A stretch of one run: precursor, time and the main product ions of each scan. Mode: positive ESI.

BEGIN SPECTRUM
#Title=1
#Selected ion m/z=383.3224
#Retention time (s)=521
mz,RelativeIntensity
313.203,999
295.195,584
331.214,584
314.204,333
333.233,287
332.213,243
301.224,218
315.202,190
252.180,186
377.212,183
107.088,179
263.279,179
270.274,175
192.985,172
251.274,172
131.043,168
213.120,168
380.869,168
381.153,165
157.105,161
249.146,161
177.159,158
297.229,154
296.204,150
185.143,147
368.343,147
168.068,143
323.215,143
END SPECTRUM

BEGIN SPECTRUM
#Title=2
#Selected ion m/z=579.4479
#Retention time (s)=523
mz,RelativeIntensity
301.211,999
302.214,280
577.358,173
418.209,92
576.358,89
177.162,86
200.866,73
239.137,71
536.337,71
239.233,70
308.080,70
325.161,70
573.442,68
271.991,67
321.137,65
241.067,64
301.133,64
249.184,60
404.234,59
325.290,57
241.132,56
465.184,56
521.431,56
532.204,56
576.270,56
248.057,54
412.239,49
334.098,44
END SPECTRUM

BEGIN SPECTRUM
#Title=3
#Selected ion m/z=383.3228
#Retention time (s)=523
mz,RelativeIntensity
313.202,999
331.217,751
295.192,564
381.303,380
238.055,194
344.234,190
363.350,180
316.903,177
373.688,173
381.157,170
150.139,166
344.038,163
381.253,163
203.175,160
244.942,153
302.984,149
286.321,146
278.286,143
339.355,139
260.789,136
374.850,136
65.934,132
129.132,132
130.166,132
244.214,132
270.189,132
361.259,132
380.297,132
END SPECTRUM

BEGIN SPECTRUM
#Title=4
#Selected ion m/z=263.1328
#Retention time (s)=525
mz,RelativeIntensity
261.130,999
135.046,280
261.176,280
213.140,264
261.225,264
127.954,254
153.129,254
123.116,248
177.087,248
206.003,243
243.098,238
249.956,233
184.053,223
257.252,223
258.287,223
145.102,217
225.030,217
222.245,207
128.867,202
242.865,197
187.108,186
243.057,186
246.219,186
258.255,186
END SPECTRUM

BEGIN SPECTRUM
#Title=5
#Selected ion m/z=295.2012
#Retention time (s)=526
mz,RelativeIntensity
257.247,999
239.238,188
275.258,185
293.171,90
160.135,88
293.245,88
137.132,61
97.099,38
175.214,35
103.076,34
221.225,34
278.990,34
279.153,34
198.204,33
82.877,32
237.219,32
256.225,32
109.102,32
158.956,32
181.913,32
187.098,31
256.853,31
125.135,30
125.098,29
159.146,29
285.224,29
167.148,28
236.135,28
END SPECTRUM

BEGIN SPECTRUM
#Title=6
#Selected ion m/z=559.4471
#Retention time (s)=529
mz,RelativeIntensity
301.212,999
302.214,283
420.279,78
319.227,76
407.257,75
557.451,72
227.048,70
480.111,70
113.887,69
202.067,69
219.121,69
300.084,69
61.065,67
416.997,67
278.831,66
301.292,66
352.892,63
387.819,60
419.712,58
320.228,57
336.239,57
258.250,55
483.278,55
309.251,54
269.231,52
304.191,52
END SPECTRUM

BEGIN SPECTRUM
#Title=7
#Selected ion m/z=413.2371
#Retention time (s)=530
mz,RelativeIntensity
301.208,999
302.212,498
303.237,304
391.206,293
372.270,289
371.157,262
411.307,224
202.129,220
182.204,213
274.706,213
334.275,209
335.200,198
408.346,198
373.220,194
267.175,190
275.069,190
275.247,190
347.191,190
133.983,186
302.160,186
267.128,179
167.146,175
283.205,175
311.949,175
397.195,171
303.733,163
349.172,163
351.286,163
END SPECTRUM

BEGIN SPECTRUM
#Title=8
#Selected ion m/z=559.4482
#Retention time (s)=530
mz,RelativeIntensity
301.212,999
302.214,239
288.926,190
456.809,98
243.033,96
557.330,96
504.385,92
253.247,89
404.666,83
423.279,80
525.324,80
557.429,80
372.204,78
545.442,78
END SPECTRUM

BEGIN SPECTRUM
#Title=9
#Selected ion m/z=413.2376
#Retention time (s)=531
mz,RelativeIntensity
301.211,999
371.162,265
295.198,189
302.219,145
370.195,138
285.197,135
351.297,132
208.094,130
365.203,130
372.240,130
372.163,127
223.163,122
303.219,122
316.354,122
325.287,122
376.150,122
387.210,122
247.243,119
276.218,119
175.998,117
255.001,117
257.252,117
379.299,117
334.184,114
213.158,112
110.104,109
265.114,109
355.295,109
END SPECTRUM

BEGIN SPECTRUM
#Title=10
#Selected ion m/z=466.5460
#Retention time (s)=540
mz,RelativeIntensity
464.879,999
218.955,947
235.999,947
328.219,877
94.943,841
242.283,824
273.200,824
291.218,824
403.214,824
323.348,789
264.928,771
349.706,771
412.280,754
255.230,736
330.968,736
287.181,719
391.661,719
464.425,719
149.032,702
449.277,702
463.383,702
265.962,684
303.205,684
455.304,684
122.098,666
356.230,666
358.246,666
401.334,666
END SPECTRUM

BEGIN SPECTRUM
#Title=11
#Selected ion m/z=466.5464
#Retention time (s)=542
mz,RelativeIntensity
270.312,999
442.185,848
129.973,674
464.167,650
237.913,639
319.669,616
128.954,604
220.100,592
463.287,592
309.875,557
179.186,546
413.724,546
464.296,546
148.079,534
437.269,534
227.057,523
443.672,523
107.966,511
353.161,511
417.705,511
125.016,500
181.050,500
427.252,488
122.054,476
198.953,476
397.274,476
408.257,476
353.265,465
END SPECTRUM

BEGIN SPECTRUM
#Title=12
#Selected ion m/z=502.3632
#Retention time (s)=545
mz,RelativeIntensity
500.288,999
226.948,550
227.956,461
184.893,354
403.310,314
499.151,314
267.158,298
243.070,286
456.839,286
466.318,281
369.204,247
500.157,241
316.124,236
206.224,230
301.213,230
336.159,230
419.329,230
499.357,230
280.915,225
347.922,225
437.173,225
437.308,225
387.262,219
392.981,219
442.227,219
462.133,219
362.927,213
484.757,213
END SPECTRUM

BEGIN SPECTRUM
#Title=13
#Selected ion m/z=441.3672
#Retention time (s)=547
mz,RelativeIntensity
327.220,999
260.942,981
310.182,908
363.246,872
209.002,854
363.884,854
269.113,835
439.310,835
313.175,745
372.160,745
361.254,727
395.300,690
398.956,690
432.760,672
301.166,654
249.192,636
289.173,636
365.248,636
371.165,599
396.299,472
END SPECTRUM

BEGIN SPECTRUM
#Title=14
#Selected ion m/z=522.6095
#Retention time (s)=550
mz,RelativeIntensity
270.323,999
276.083,756
307.113,534
477.109,514
232.135,504
331.188,504
268.292,495
152.143,485
320.872,485
360.786,485
177.111,456
259.024,456
519.363,456
446.889,436
141.068,427
278.087,427
384.865,427
215.127,417
335.302,417
226.949,407
172.136,398
362.880,388
391.354,388
371.782,378
382.238,378
411.222,378
175.075,369
423.337,369
END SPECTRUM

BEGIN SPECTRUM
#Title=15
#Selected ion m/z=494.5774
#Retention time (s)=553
mz,RelativeIntensity
226.951,999
288.925,968
492.546,854
383.217,572
385.231,534
382.308,465
242.284,458
356.918,442
406.337,404
123.081,389
214.156,389
350.711,389
429.324,374
310.741,358
431.165,358
168.068,343
183.892,343
383.827,343
399.653,343
491.922,343
153.807,336
227.141,336
315.226,336
393.325,336
430.912,336
468.814,336
473.042,336
215.173,328
END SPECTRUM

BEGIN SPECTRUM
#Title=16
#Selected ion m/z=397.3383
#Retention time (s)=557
mz,RelativeIntensity
314.166,999
395.361,724
362.382,666
95.090,643
147.118,620
395.193,620
313.176,597
345.938,597
350.181,597
379.341,597
230.152,586
131.084,574
327.217,563
373.221,551
360.895,528
177.137,517
370.278,517
247.928,505
259.712,494
385.728,494
201.159,482
283.164,471
346.234,471
185.132,459
345.427,459
241.150,448
269.199,448
338.666,448
END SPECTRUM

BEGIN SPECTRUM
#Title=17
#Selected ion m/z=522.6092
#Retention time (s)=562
mz,RelativeIntensity
107.966,999
185.135,755
214.071,599
184.889,578
311.295,578
274.126,533
288.927,533
453.150,533
173.150,500
304.163,500
503.338,500
519.361,500
227.006,489
304.896,489
313.286,489
383.847,489
214.160,466
287.056,466
519.130,466
322.890,455
475.344,455
481.180,455
502.398,455
226.948,444
245.138,444
451.250,444
520.091,444
360.246,433
END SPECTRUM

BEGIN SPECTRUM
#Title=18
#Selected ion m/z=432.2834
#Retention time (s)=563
mz,RelativeIntensity
226.953,999
158.966,126
430.332,125
294.940,107
430.372,106
159.116,91
128.069,88
429.335,88
305.209,82
157.099,79
336.271,78
365.320,78
413.359,78
211.105,76
302.252,76
311.294,73
366.123,72
393.298,72
205.898,67
231.210,67
290.223,67
251.182,66
378.821,66
133.065,62
207.176,62
318.881,60
385.361,60
329.850,59
END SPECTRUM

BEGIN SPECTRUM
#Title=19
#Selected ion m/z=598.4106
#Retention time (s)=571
mz,RelativeIntensity
226.957,999
595.913,894
133.085,694
595.393,631
592.720,589
439.218,536
176.957,515
444.852,515
596.601,515
264.902,463
383.339,452
596.909,431
318.278,421
266.976,399
596.400,399
288.926,389
357.297,389
263.104,379
356.894,379
398.793,379
566.835,379
185.894,368
END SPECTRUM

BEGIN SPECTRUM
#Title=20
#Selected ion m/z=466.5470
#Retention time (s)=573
mz,RelativeIntensity
158.966,999
399.267,775
335.006,662
400.242,612
441.327,612
356.211,600
175.992,562
289.919,562
214.251,550
330.237,550
330.921,537
447.124,525
460.196,525
301.209,512
216.904,500
282.776,500
352.106,500
379.790,500
136.052,487
321.329,487
382.919,487
425.317,487
430.962,487
450.349,487
122.111,475
270.964,475
353.029,475
384.829,475
END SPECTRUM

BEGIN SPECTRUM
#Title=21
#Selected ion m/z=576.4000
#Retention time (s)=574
mz,RelativeIntensity
158.966,999
574.411,758
427.914,643
343.164,620
262.907,597
372.154,597
403.321,563
227.173,517
279.236,506
344.193,483
308.887,471
372.292,471
407.232,471
573.927,471
283.171,437
429.335,425
507.128,425
540.349,425
301.219,414
513.422,414
371.160,402
573.374,402
573.396,322
442.875,310
END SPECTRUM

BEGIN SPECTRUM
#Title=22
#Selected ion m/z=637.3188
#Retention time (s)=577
mz,RelativeIntensity
619.289,999
559.268,849
560.275,592
226.949,522
362.926,447
430.913,399
587.258,378
620.289,251
588.257,210
561.275,193
158.964,177
559.217,172
498.903,162
501.232,158
549.282,158
531.238,150
499.215,144
422.239,129
515.240,127
578.292,127
459.239,124
550.288,122
503.245,120
477.231,118
475.242,108
577.285,106
619.408,104
591.281,103
END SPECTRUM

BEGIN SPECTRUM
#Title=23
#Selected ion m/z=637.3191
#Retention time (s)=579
mz,RelativeIntensity
226.948,999
559.273,859
362.927,694
619.289,674
430.914,574
158.962,513
473.234,486
588.273,483
485.238,353
620.288,347
431.908,302
560.271,289
486.237,256
587.267,246
477.210,224
294.943,217
635.548,211
362.965,204
503.245,204
515.243,204
498.906,201
438.263,188
487.257,188
549.289,185
422.232,178
450.277,178
241.116,169
288.078,169
END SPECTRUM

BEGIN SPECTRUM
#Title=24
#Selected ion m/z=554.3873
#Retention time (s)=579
mz,RelativeIntensity
254.133,999
240.906,982
226.957,799
420.854,782
231.186,733
462.256,733
551.911,733
515.310,716
417.740,682
551.630,682
387.355,666
440.804,666
502.272,666
488.255,649
516.583,632
551.589,632
263.120,616
511.156,616
552.439,616
544.372,599
551.401,599
552.542,599
352.891,583
402.854,583
504.791,583
342.351,500
552.384,483
END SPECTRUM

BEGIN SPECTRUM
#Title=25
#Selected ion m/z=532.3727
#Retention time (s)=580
mz,RelativeIntensity
521.888,999
530.425,876
200.860,768
243.945,768
399.183,753
474.310,753
521.852,753
299.167,738
230.932,707
530.328,691
529.876,646
145.995,630
159.971,630
530.379,630
517.478,615
339.134,599
430.911,599
529.373,599
407.295,568
502.361,568
226.948,538
336.249,538
END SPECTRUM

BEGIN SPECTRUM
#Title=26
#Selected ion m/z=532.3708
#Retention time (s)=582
mz,RelativeIntensity
465.211,999
530.373,915
226.948,764
529.368,608
529.877,463
471.782,445
521.880,403
395.234,385
243.952,361
232.134,343
402.239,319
374.014,313
210.109,301
529.414,301
272.697,295
127.145,289
330.910,289
517.031,289
463.382,283
521.375,271
230.926,265
395.723,265
421.238,265
462.850,265
526.290,265
288.920,253
329.268,253
529.495,253
END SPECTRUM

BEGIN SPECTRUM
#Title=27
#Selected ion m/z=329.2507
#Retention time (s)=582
mz,RelativeIntensity
304.292,999
327.344,922
286.284,891
285.278,630
263.123,592
269.107,384
279.226,384
309.184,369
249.878,353
243.132,338
272.881,338
149.939,331
287.283,323
255.134,315
165.160,307
205.208,307
250.259,300
282.274,300
327.251,300
327.296,300
135.051,292
218.982,284
269.283,284
289.349,284
137.124,277
181.832,277
323.949,277
312.866,269
END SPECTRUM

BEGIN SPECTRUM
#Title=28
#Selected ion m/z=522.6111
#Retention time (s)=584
mz,RelativeIntensity
520.580,999
385.896,876
249.183,846
259.129,738
388.182,676
232.125,661
423.405,646
455.325,630
184.883,615
363.273,615
341.242,600
115.053,584
331.330,584
440.241,584
519.437,584
289.109,553
320.861,553
423.111,553
464.964,553
385.179,492
END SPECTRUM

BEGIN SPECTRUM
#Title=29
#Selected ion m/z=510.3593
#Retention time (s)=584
mz,RelativeIntensity
508.581,999
342.181,373
262.901,257
507.857,173
166.092,156
115.958,147
441.325,142
323.369,136
283.268,133
468.279,133
294.216,130
499.858,130
181.943,127
202.171,127
397.239,127
239.167,124
508.200,124
253.192,118
441.293,118
331.247,116
373.149,116
507.307,116
508.343,116
266.882,113
381.946,113
508.128,113
329.232,110
462.483,101
END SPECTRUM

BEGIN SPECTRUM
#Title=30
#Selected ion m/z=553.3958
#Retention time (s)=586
mz,RelativeIntensity
550.630,999
551.633,942
543.870,929
420.880,915
301.713,901
472.993,886
551.328,802
490.214,788
498.586,788
518.829,745
214.155,689
446.152,689
245.200,675
272.195,675
290.135,675
254.286,661
518.335,661
352.917,647
152.947,633
253.930,633
135.058,619
276.162,619
417.960,619
521.721,619
542.391,619
171.121,605
418.245,605
426.194,605
END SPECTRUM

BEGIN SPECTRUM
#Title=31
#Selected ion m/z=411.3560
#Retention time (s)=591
mz,RelativeIntensity
323.228,999
409.354,737
378.291,662
240.845,612
93.075,587
370.294,574
371.165,562
145.105,537
391.358,512
301.282,487
397.357,487
189.033,450
324.236,450
369.349,450
392.353,450
409.307,450
153.045,437
273.213,437
395.321,437
END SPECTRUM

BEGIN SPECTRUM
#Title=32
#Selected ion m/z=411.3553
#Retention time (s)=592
mz,RelativeIntensity
371.161,999
391.332,737
223.146,382
336.866,375
251.826,369
316.318,369
309.233,362
200.150,355
300.063,349
193.190,342
314.364,342
117.034,335
241.159,335
135.120,328
192.179,328
353.318,322
385.352,315
388.719,308
228.095,302
251.172,302
373.171,302
323.220,295
397.354,295
133.102,281
144.004,281
243.949,281
388.284,281
232.960,275
END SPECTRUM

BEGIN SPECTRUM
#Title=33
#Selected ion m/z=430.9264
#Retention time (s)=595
mz,RelativeIntensity
226.951,999
158.966,122
227.957,113
428.298,100
145.014,99
135.056,97
362.940,97
363.346,86
406.189,83
226.916,80
413.356,78
184.887,76
373.349,75
228.948,73
320.880,73
400.211,73
412.333,68
195.799,67
411.375,67
428.742,67
144.985,65
162.969,65
189.061,62
371.314,60
391.358,60
294.935,57
393.218,57
109.104,56
END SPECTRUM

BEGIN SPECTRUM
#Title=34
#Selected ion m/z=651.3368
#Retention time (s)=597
mz,RelativeIntensity
559.260,999
587.265,937
649.445,922
226.954,895
263.124,839
593.278,555
447.894,541
647.427,541
362.918,513
549.281,506
560.278,492
561.261,451
474.237,409
574.566,409
503.254,402
633.298,402
185.891,361
480.541,361
308.886,354
338.867,354
156.068,347
561.296,347
173.014,340
310.186,340
294.952,333
480.319,333
505.287,333
172.125,326
END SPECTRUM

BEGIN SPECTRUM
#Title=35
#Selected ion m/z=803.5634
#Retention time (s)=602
mz,RelativeIntensity
413.265,999
414.268,521
415.269,170
362.924,127
226.953,100
301.142,95
410.474,86
382.225,73
171.006,65
431.281,62
430.909,61
329.251,60
368.992,58
417.272,58
185.129,57
510.858,57
755.349,57
271.144,56
465.213,56
259.937,55
377.891,55
189.016,53
357.775,53
417.321,53
567.342,52
294.931,49
503.360,49
206.140,48
END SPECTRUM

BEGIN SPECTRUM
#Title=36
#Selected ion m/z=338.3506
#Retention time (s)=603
mz,RelativeIntensity
321.314,999
303.308,552
254.241,311
97.101,291
221.222,280
226.212,256
240.227,241
186.171,214
233.233,210
138.133,206
251.232,206
128.109,202
181.189,194
197.194,190
111.079,187
255.296,187
123.118,183
304.315,183
151.155,179
254.263,179
139.113,175
167.143,175
224.243,175
125.133,171
142.135,171
240.900,171
282.270,171
298.308,171
END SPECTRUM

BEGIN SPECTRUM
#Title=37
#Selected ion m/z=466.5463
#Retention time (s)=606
mz,RelativeIntensity
353.669,999
331.229,940
198.044,862
354.901,842
222.126,822
242.276,822
296.348,822
425.299,803
330.241,764
441.348,764
423.324,744
431.850,744
283.044,725
431.271,725
464.796,725
226.950,705
END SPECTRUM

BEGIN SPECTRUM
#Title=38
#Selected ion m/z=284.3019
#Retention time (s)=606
mz,RelativeIntensity
247.236,999
116.980,776
241.896,670
259.190,657
149.890,592
264.996,592
267.292,578
243.884,500
END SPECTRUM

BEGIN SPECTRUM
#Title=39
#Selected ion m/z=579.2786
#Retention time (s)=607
mz,RelativeIntensity
503.249,999
504.239,900
535.269,792
353.186,677
306.893,586
421.236,561
536.265,528
452.211,512
112.042,496
516.068,421
362.927,413
442.867,413
453.338,413
264.183,404
298.053,404
489.249,404
314.276,396
430.920,396
185.140,388
148.076,372
475.247,363
477.267,363
325.064,355
426.215,355
240.270,347
476.257,347
90.976,338
226.947,338
END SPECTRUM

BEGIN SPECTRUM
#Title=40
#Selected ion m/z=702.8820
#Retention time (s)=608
mz,RelativeIntensity
226.952,999
430.909,342
566.887,333
593.335,313
362.932,309
701.371,235
158.963,194
498.909,188
595.343,174
637.383,159
149.100,143
373.207,139
431.935,127
412.155,121
448.898,110
399.156,105
401.154,105
117.092,103
587.843,103
660.765,101
307.204,98
565.511,98
673.347,96
243.135,94
282.141,94
633.453,94
589.166,92
219.138,89
END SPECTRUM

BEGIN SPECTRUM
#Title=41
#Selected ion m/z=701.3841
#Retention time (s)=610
mz,RelativeIntensity
430.914,999
226.951,509
362.924,465
498.898,306
698.483,233
701.380,141
566.895,138
593.335,119
445.733,110
699.466,101
421.132,98
430.959,98
451.321,96
158.962,94
290.923,94
188.880,90
403.218,90
420.381,83
635.474,81
698.983,81
558.340,80
595.375,80
227.959,78
412.797,78
615.393,78
464.300,76
543.379,76
141.155,74
END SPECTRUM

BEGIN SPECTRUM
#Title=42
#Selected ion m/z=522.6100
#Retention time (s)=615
mz,RelativeIntensity
520.583,999
371.169,745
184.887,692
388.848,587
504.547,500
338.967,447
519.357,429
185.889,421
498.854,412
226.958,403
299.072,403
354.202,386
181.868,359
362.914,351
433.031,342
150.975,333
263.237,324
270.314,324
386.206,324
320.867,316
413.275,316
479.192,316
481.272,316
254.280,307
294.946,307
520.343,289
END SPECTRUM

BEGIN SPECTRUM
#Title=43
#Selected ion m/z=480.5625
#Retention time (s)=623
mz,RelativeIntensity
207.214,999
254.289,867
477.988,848
465.530,829
477.327,829
256.295,792
450.243,792
170.988,773
151.069,716
403.413,716
463.364,716
242.279,697
346.886,697
462.371,697
243.293,678
369.076,659
END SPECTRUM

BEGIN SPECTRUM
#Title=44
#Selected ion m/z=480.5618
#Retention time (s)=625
mz,RelativeIntensity
214.119,999
165.052,874
245.944,858
364.887,812
214.154,796
439.179,780
337.172,749
302.182,734
254.283,718
343.223,718
396.724,718
478.368,702
421.358,687
226.954,671
264.865,671
437.237,671
478.979,671
437.887,656
376.823,640
413.207,640
443.313,640
133.984,624
343.251,624
419.824,624
446.058,624
477.328,624
478.238,609
243.938,593
END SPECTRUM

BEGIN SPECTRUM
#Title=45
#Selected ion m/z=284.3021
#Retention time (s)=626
mz,RelativeIntensity
268.300,999
216.923,865
244.887,769
282.176,769
217.082,711
282.216,672
END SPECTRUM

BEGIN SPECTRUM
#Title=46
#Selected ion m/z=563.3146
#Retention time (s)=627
mz,RelativeIntensity
226.949,999
158.962,900
362.925,639
430.909,526
535.293,478
294.934,407
447.221,374
435.239,313
517.258,313
386.813,261
434.209,246
461.234,246
462.235,232
561.315,232
326.873,227
561.237,223
561.359,223
532.883,218
362.680,213
385.269,208
561.459,208
105.997,204
433.208,199
425.129,194
508.265,194
312.295,189
424.891,189
503.243,189
END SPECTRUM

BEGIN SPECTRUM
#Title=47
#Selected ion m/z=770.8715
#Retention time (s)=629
mz,RelativeIntensity
226.951,999
498.902,664
566.886,556
430.916,369
362.924,360
634.881,318
158.965,203
499.907,148
683.940,124
431.913,112
363.942,96
160.962,91
598.891,89
381.336,86
702.868,86
446.906,84
635.023,84
580.498,82
714.417,82
593.013,80
767.472,80
263.120,79
308.146,77
294.940,73
466.245,73
701.381,72
632.092,70
384.869,68
END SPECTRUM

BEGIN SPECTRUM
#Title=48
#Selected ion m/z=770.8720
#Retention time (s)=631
mz,RelativeIntensity
226.952,999
430.917,524
498.898,471
362.926,445
566.892,353
634.876,211
158.963,161
355.104,149
431.912,118
702.872,115
635.886,111
294.940,108
499.923,100
470.804,89
566.751,84
768.575,84
160.970,82
229.999,82
698.985,81
720.424,81
415.016,79
633.784,79
227.957,76
228.960,74
284.814,74
341.198,73
616.078,73
153.016,71
END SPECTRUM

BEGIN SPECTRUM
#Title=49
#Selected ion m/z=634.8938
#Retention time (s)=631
mz,RelativeIntensity
362.926,999
226.951,882
430.916,857
498.903,474
158.962,233
566.887,181
363.933,169
294.935,151
536.567,144
498.951,105
431.915,97
235.133,94
75.889,90
362.838,90
227.951,87
274.148,87
631.882,87
160.977,85
409.158,80
563.123,80
576.391,79
600.392,79
320.905,77
510.788,75
618.506,75
551.837,74
568.757,74
90.980,72
END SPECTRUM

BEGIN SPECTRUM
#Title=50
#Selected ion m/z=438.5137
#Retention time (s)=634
mz,RelativeIntensity
371.163,999
389.168,617
226.953,552
155.041,487
252.871,382
223.056,374
369.209,374
347.793,365
326.882,357
360.828,357
394.281,357
214.243,341
368.966,341
321.868,325
372.169,325
381.200,325
207.802,317
286.314,317
403.837,317
428.079,317
436.491,317
369.341,300
242.838,292
269.950,292
288.930,292
368.993,292
436.320,284
362.344,268
END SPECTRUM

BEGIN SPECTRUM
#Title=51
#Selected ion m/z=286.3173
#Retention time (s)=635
mz,RelativeIntensity
284.294,999
284.328,201
207.136,124
220.935,96
184.891,94
57.088,92
113.057,92
238.948,92
77.970,82
150.976,82
216.928,82
243.129,78
217.036,75
244.005,75
245.141,75
284.183,75
279.908,69
213.131,67
END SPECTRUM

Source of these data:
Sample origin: Cyanobacteria
Acquired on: maXis
Preparation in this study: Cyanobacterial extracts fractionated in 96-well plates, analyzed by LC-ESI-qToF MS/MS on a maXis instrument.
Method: LC-ESI-qToF MS/MS, maXis
Project: Cyanobacteria
